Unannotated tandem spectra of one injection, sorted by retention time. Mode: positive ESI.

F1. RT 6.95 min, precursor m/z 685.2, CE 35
      mass norm. int.
     326.2         21
     341.1        100
     635.1         80

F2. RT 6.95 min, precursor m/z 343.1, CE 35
      mass norm. int.
     145.1         22
     180.1         23
     181.1         55
     241.4         40
     248.2         19
     271.4         43
     275.0         20
     289.7         33
     297.1         20
     298.2         30
     315.0         67
     324.9         77
     326.1        100
     333.5         41

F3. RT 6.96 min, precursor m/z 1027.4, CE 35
      mass norm. int.
     661.5         55
     704.0        100

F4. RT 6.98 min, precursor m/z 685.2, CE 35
      mass norm. int.
     341.1        100
     648.3         79

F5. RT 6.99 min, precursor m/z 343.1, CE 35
      mass norm. int.
     130.0         13
     163.0         11
     275.1         12
     279.4          8
     289.8         13
     297.1          7
     305.1         11
     310.9          8
     314.4         10
     315.2         44
     324.3         12
     325.0        100
     325.9         18
     333.8         44

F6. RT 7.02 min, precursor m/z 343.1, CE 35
      mass norm. int.
     163.1         18
     272.0          3
     275.0          8
     296.6          8
     302.0          7
     313.4          5
     315.2          8
     316.1         10
     324.9        100
     325.9          5
     327.4         18
     333.6         14
     334.2         13

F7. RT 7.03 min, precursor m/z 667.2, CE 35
      mass norm. int.
     210.0         71
     487.8         33
     625.6         75
     648.1        100

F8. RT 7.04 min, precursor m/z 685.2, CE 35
      mass norm. int.
     587.2        100

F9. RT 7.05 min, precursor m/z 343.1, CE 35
      mass norm. int.
     145.2          6
     163.0          8
     307.0          3
     311.1          6
     315.1         22
     324.9        100
     326.0         10
     334.3          5

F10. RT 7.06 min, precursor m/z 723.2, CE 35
      mass norm. int.
     350.2         32
     559.1         26
     705.2         42
     713.2        100

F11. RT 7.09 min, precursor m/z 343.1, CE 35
      mass norm. int.
     144.9          6
     148.3          6
     162.8          8
     170.1          8
     175.3         13
     180.7          5
     254.2          6
     310.6         13
     311.5          5
     312.5          5
     315.0         23
     325.0        100
     328.1         20
     334.0         11

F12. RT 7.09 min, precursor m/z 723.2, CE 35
      mass norm. int.
     680.1        100
     700.4         11

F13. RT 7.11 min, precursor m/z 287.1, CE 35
      mass norm. int.
     168.1         13
     169.2          5
     186.1        100
     197.1         17
     241.2          7
     269.1          6

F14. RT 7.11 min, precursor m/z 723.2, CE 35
      mass norm. int.
     440.3         40
     458.3        100
     705.0         64

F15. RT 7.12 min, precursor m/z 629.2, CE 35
      mass norm. int.
     287.1         70
     365.3         38
     368.3         45
     416.5         43
     451.4         66
     540.4         30
     555.2         49
     569.6        100
     578.6         50
     596.3         50
     611.2         60

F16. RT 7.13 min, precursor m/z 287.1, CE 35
      mass norm. int.
     168.1         12
     169.2          4
     186.1        100
     197.1         17
     241.1          7
     269.2          6

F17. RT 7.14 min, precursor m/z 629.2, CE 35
      mass norm. int.
     260.5         74
     287.4         97
     324.1         20
     417.4         24
     596.2         49
     610.2         30
     611.7        100

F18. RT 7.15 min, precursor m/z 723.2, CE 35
      mass norm. int.
     436.1         68
     554.3        100
     559.9         36
     618.7         36
     679.7         72

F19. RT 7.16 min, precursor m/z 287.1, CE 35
      mass norm. int.
     168.1         14
     169.2          5
     186.1        100
     197.1         17
     241.2          7
     269.2          6

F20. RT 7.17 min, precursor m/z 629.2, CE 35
      mass norm. int.
     208.1         24
     286.8         22
     368.5         64
     380.2         21
     396.4         29
     414.3         33
     507.5         19
     579.4         35
     597.5        100
     609.9         22

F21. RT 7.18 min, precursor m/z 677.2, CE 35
      mass norm. int.
     216.6         32
     374.4         63
     496.6         58
     514.6         37
     515.3         86
     554.4        100
     557.6         41
     560.6         55
     623.2         65

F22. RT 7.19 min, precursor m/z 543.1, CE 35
      mass norm. int.
     363.1         53
     381.1        100

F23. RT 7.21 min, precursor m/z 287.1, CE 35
      mass norm. int.
     168.1         13
     169.2          5
     186.1        100
     197.0         17
     241.1          6
     269.1          6

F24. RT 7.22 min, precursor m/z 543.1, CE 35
      mass norm. int.
     363.1         49
     381.0        100

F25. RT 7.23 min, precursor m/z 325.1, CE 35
      mass norm. int.
      97.2         14
     212.2          5
     213.0          5
     268.1        100
     269.2         19

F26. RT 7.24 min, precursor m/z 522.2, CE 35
      mass norm. int.
     245.4         22
     302.1         34
     344.4         20
     375.1         23
     376.2         23
     389.1         71
     417.0         18
     434.5         17
     458.2         27
     462.4         65
     486.3         26
     500.6         47
     504.3        100
     505.1         44

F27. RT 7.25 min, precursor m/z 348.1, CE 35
      mass norm. int.
     119.1          6
     136.1        100

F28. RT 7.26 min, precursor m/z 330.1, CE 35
      mass norm. int.
     150.1         65
     168.1        100
     286.1          4
     312.1         10
     321.0          9

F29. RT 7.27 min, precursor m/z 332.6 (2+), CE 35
      mass norm. int.
     123.0        100
     136.1          4
     152.2          5
     170.2         15
     232.1          6
     314.1          3
     318.1          3
     428.0          3
     524.0         49
     541.9         90

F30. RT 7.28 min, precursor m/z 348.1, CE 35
      mass norm. int.
     119.2          5
     136.1        100

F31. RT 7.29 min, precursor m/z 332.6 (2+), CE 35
      mass norm. int.
     123.1        100
     136.1          5
     170.1          6
     232.0          6
     318.0          5
     524.0         56
     542.0         91

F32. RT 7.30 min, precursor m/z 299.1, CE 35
      mass norm. int.
     101.1         10
     136.1         46
     137.2         38
     156.0         14
     168.8         12
     170.3         12
     245.2         12
     253.2         17
     255.0         21
     263.1         34
     281.0        100
     287.2         11
     290.1         98
     291.3         15

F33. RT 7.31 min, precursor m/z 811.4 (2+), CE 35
      mass norm. int.
     665.8          9
     666.4         18
     680.1         62
     680.9         15
     722.3          8
     723.0         11
     736.6        100
     737.4         17
     788.1         15
    1065.4          9
    1164.4         19
    1165.4         15
    1221.5          8
    1222.5          8

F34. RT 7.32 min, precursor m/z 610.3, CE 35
      mass norm. int.
     174.1          3
     195.1         20
     236.2         10
     365.2         13
     366.2          6
     368.2         10
     397.2        100
     398.2         21
     434.2          3
     436.1         12
     448.2        100
     449.2         23
     577.2         21
     578.2          8

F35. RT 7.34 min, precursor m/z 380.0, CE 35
      mass norm. int.
     310.0          7
     311.1         36
     311.9        100

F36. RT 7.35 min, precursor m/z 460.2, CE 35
      mass norm. int.
     145.0         18
     163.1         27
     245.2         64
     258.9         29
     279.5         17
     280.2         90
     288.8         63
     297.2         34
     297.9        100
     324.9         60
     357.5         17
     395.2         27
     441.7         18
     442.3         24

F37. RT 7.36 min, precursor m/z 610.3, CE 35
      mass norm. int.
     174.2          3
     195.1         18
     236.2          8
     365.2         15
     366.3          5
     368.2         11
     397.2         96
     398.2         24
     436.1         13
     437.2          3
     448.2        100
     449.2         20
     577.2         23
     578.2          9

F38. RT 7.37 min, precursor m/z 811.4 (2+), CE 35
      mass norm. int.
     665.8         13
     666.5         14
     680.0         67
     681.0         12
     722.4         11
     723.1         12
     736.6        100
     737.4         15
     788.1         16
    1065.4          9
    1164.5         22
    1165.5         14
    1221.4         10
    1222.4          8

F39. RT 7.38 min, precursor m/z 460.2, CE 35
      mass norm. int.
     144.9         11
     162.9         15
     245.1         20
     258.7         12
     271.1         11
     275.1         10
     279.5         16
     280.1         59
     288.9         30
     297.9        100
     324.4         15
     325.1         26
     441.9         15
     442.8          8

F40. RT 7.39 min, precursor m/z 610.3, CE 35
      mass norm. int.
     174.2          3
     195.1         17
     236.2          8
     365.2         12
     366.3          5
     368.2         11
     397.2         97
     398.2         22
     436.1         13
     448.2        100
     449.3         20
     577.2         23
     578.2          9

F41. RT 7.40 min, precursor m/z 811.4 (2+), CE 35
      mass norm. int.
     665.8         11
     666.5         14
     680.0         70
     680.9         15
     722.6         18
     736.5        100
     737.4         15
     787.7          9
     788.5         13
    1065.3         10
    1164.5         21
    1165.5         13
    1221.4         10
    1222.4          8

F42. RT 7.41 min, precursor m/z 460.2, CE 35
      mass norm. int.
     144.9         17
     163.0         21
     258.9         22
     275.2          9
     280.0        100
     288.4         12
     289.1         33
     297.3         15
     297.9         91
     306.8          7
     324.8         47
     330.1          6
     342.8         10
     442.2         16

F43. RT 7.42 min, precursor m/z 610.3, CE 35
      mass norm. int.
     174.2          4
     195.2         18
     236.1          9
     365.3         13
     366.2          5
     368.2          9
     397.2         97
     398.3         22
     436.2         12
     448.2        100
     449.2         23
     577.2         23
     578.2          8
     592.2          3

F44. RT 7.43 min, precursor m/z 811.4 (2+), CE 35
      mass norm. int.
     666.1         24
     680.0         69
     681.0         12
     722.6         18
     736.5        100
     737.4         22
     787.7          7
     788.5         12
     793.1          9
    1065.4         10
    1164.5         20
    1165.5         15
    1221.4         10
    1222.4          9

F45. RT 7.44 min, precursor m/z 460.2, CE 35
      mass norm. int.
     145.1         17
     162.9         21
     249.1          6
     258.6         18
     279.3         12
     279.9         83
     289.0         32
     297.3         22
     297.9        100
     307.0          6
     324.2         16
     325.0         44
     342.6          9
     442.1         14

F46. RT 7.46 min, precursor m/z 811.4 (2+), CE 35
      mass norm. int.
     665.8         13
     666.5         17
     680.1         73
     681.0         11
     722.6         21
     736.5        100
     737.4         21
     788.1         17
     793.5         10
    1065.5          8
    1164.4         21
    1165.5         15
    1221.5         10
    1222.5          9

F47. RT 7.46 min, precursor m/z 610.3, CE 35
      mass norm. int.
     174.1          3
     195.1         18
     236.1          8
     365.2         15
     366.2          6
     368.2         12
     397.2         95
     398.2         21
     434.2          3
     436.1         13
     448.2        100
     449.2         23
     577.1         23
     578.2          9

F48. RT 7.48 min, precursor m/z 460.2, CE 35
      mass norm. int.
     163.0         20
     231.1         10
     245.1          8
     258.6         25
     271.2          8
     280.0         94
     288.8         24
     296.9         22
     297.9        100
     306.9         15
     324.9         58
     342.9         10
     406.6         17
     442.0         17

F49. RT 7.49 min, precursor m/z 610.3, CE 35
      mass norm. int.
     174.2          4
     195.2         18
     224.1          4
     236.3          8
     365.2         13
     366.2          6
     368.2         10
     397.2         93
     398.2         28
     436.2         12
     448.2        100
     449.2         21
     577.2         25
     578.3         10

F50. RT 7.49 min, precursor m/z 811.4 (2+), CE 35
      mass norm. int.
     666.1         21
     679.7         32
     680.4         43
     722.7         17
     736.6        100
     737.4         16
     788.1         15
     793.4          9
    1065.5          9
    1066.5          7
    1164.5         18
    1165.4         17
    1221.5          9
    1222.4          9

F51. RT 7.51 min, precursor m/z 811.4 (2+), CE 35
      mass norm. int.
     665.7         11
     666.5         15
     680.1         66
     681.0         11
     722.9         15
     727.6          7
     736.6        100
     737.4         16
     788.1         17
    1065.4          9
    1164.5         19
    1165.5         15
    1221.5         12
    1222.5          9

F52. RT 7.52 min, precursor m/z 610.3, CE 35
      mass norm. int.
     195.1         16
     236.2         10
     365.2         13
     366.2          4
     368.1         11
     397.2        100
     398.2         25
     434.2          3
     436.1         13
     437.2          3
     448.2         98
     449.3         21
     577.2         23
     578.3          9

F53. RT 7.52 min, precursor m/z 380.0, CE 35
      mass norm. int.
     310.1         10
     311.2         37
     311.9        100

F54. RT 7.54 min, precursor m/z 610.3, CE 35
      mass norm. int.
     174.1          3
     195.1         19
     236.1          9
     365.2         15
     366.2          5
     368.1         10
     397.2        100
     398.2         27
     434.2          3
     436.2         16
     448.1        100
     449.2         26
     577.2         24
     578.2          8

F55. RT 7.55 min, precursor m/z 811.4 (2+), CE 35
      mass norm. int.
     666.2         24
     666.9         11
     680.1         69
     680.9         21
     723.0         21
     736.7        100
     737.5         30
     788.3         18
     793.8          7
    1065.3          7
    1066.4         16
    1164.6         18
    1165.5         21
    1222.4         17

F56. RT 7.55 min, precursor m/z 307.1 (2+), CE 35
      mass norm. int.
     130.1         92
     231.1          3
     242.7         36
     269.6         30
     275.6         48
     288.4          3
     289.1         15
     298.5         87
     355.1        100
     381.0          6
     409.1         13
     484.1         56
     538.0         14

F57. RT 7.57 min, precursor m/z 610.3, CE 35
      mass norm. int.
     195.1         20
     236.2          9
     365.2         15
     366.2          5
     368.2         12
     397.2        100
     398.2         23
     436.0         13
     448.1         99
     449.2         22
     577.2         26
     578.2          8

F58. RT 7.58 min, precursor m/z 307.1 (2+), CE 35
      mass norm. int.
     130.1         92
     242.6         36
     269.6         34
     275.6         58
     289.0         17
     298.5         90
     299.2          5
     355.2        100
     356.1          3
     381.0          5
     409.0         13
     484.0         54
     485.1          4
     538.1         13

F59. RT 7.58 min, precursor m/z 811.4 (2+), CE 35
      mass norm. int.
     666.1         30
     679.7         40
     680.4         63
     722.7         24
     727.7         10
     736.2         56
     737.1        100
     788.1         19
    1065.4         11
    1066.4          8
    1164.4         23
    1165.4         22
    1221.5         12
    1222.5         11

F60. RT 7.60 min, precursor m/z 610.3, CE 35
      mass norm. int.
     174.2          4
     195.2         17
     224.2          4
     236.1          9
     365.2         13
     366.2          5
     368.1         11
     397.2         98
     398.2         26
     436.2         11
     448.2        100
     449.2         25
     577.2         25
     578.3          9

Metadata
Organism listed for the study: Spinacia oleracea
Mass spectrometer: LTQ-FT (Thermo Fisher Scientific)
Sample: treatment: UV cut film; organism: Spinacia oleracea; tissue: leaf
